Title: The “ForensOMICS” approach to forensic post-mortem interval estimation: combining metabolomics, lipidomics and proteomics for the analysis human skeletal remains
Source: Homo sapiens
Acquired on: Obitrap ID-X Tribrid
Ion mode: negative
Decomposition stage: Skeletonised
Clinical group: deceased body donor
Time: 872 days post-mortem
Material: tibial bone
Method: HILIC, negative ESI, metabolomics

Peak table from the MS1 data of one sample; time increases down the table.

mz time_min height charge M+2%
914.603 10.08 4.8e4 - -
840.713 10.09 1.3e5 - -
394.261 10.09 1.1e5 - -
782.594 10.09 6.2e4 1 -
736.605 10.10 6.3e4 1 -
555.476 10.10 5.6e4 - -
907.697 10.10 4.3e4 1 -
885.714 10.11 7.9e4 1 -
728.628 10.11 4.2e4 - -
702.614 10.13 2.6e5 1 39
729.634 10.13 6.7e4 1 -
780.631 10.13 4.6e4 1 -
742.654 10.15 4.2e4 - -
654.594 10.16 9.3e4 1 29
700.599 10.17 1.9e5 1 -
738.576 10.17 5.3e4 - -
710.627 10.18 2.9e5 - -
664.623 10.18 2.5e5 1 12
714.538 10.18 1.3e5 1 94
774.624 10.18 9.3e4 1 -
816.592 10.18 4.7e4 1 -
846.683 10.18 4.1e4 - -
719.628 10.19 1.4e5 1 -
746.595 10.19 8.4e4 1 -
634.609 10.19 6.8e4 1 -
810.575 10.19 6.1e4 1 -
887.727 10.22 1.7e5 - -
662.607 10.22 7.3e4 1 -
658.589 10.24 2.2e5 1 34
888.730 10.24 1.1e5 - -
481.329 10.26 2.9e5 - -
877.551 10.27 8.6e4 - -
827.583 10.27 6.2e4 - -
799.592 10.27 5.3e4 - -
868.633 10.28 1.4e5 - -
508.348 10.28 1.4e5 - -
945.644 10.28 7.2e4 1 -
482.331 10.29 1.0e5 - -
909.677 10.29 9.5e4 - -
870.631 10.29 6.6e4 - -
368.245 10.30 1.3e5 - -
483.326 10.30 1.2e5 1 -
726.614 10.30 8.5e4 1 -
911.677 10.30 5.7e4 - -
676.622 10.30 5.7e4 1 -
944.621 10.31 4.7e4 - -
977.757 10.32 4.9e4 - -
885.714 10.33 6.6e4 1 -
863.731 10.34 1.2e5 1 20
910.679 10.34 6.7e4 - -
824.542 10.34 4.5e4 - -
817.726 10.35 1.9e5 1 21
878.553 10.35 6.3e4 - -
672.605 10.37 1.4e5 1 33
798.507 10.37 4.5e4 - -
682.633 10.38 1.7e5 1 -
737.639 10.38 9.7e4 1 -
755.460 10.39 1.3e5 - -
652.623 10.40 1.2e5 1 -
731.596 10.40 7.8e4 1 -
756.670 10.41 1.0e5 1 -
746.640 10.41 7.0e4 1 -
668.610 10.42 2.3e5 1 34
792.608 10.42 8.0e4 1 -
816.708 10.42 5.3e4 - -
696.858 10.42 4.1e4 - -
972.659 10.43 7.6e4 - -
738.657 10.43 5.7e4 - -
802.657 10.43 5.0e4 1 -
895.579 10.43 4.6e4 - -
733.644 10.44 3.2e5 1 14
830.607 10.44 2.0e5 1 15
788.641 10.44 1.9e5 1 15
648.626 10.44 1.9e5 1 -
760.611 10.44 1.6e5 1 -
707.610 10.44 9.9e4 1 -
820.579 10.44 8.0e4 - -
695.579 10.44 7.0e4 - -
692.617 10.44 6.4e4 1 -
824.590 10.45 2.2e5 - -
752.591 10.45 1.7e5 1 41
728.554 10.45 1.5e5 1 104
860.698 10.45 9.2e4 1 -
694.862 10.45 5.7e4 - -
778.593 10.45 4.7e4 1 -
821.581 10.47 4.2e4 - -
942.809 10.48 4.6e4 - -
912.731 10.50 4.9e4 - -
682.633 10.51 1.3e5 1 -
890.750 10.51 1.1e5 1 -
756.462 10.52 8.1e4 - -
692.654 10.52 4.6e4 - -
797.505 10.53 7.1e4 - -
889.746 10.54 1.7e5 - -
841.726 10.55 1.8e5 1 -
887.731 10.55 8.3e4 1 -
911.728 10.55 5.4e4 - -
482.331 10.59 1.0e5 - -
776.636 10.60 5.8e4 - -
713.639 10.63 1.3e5 1 -
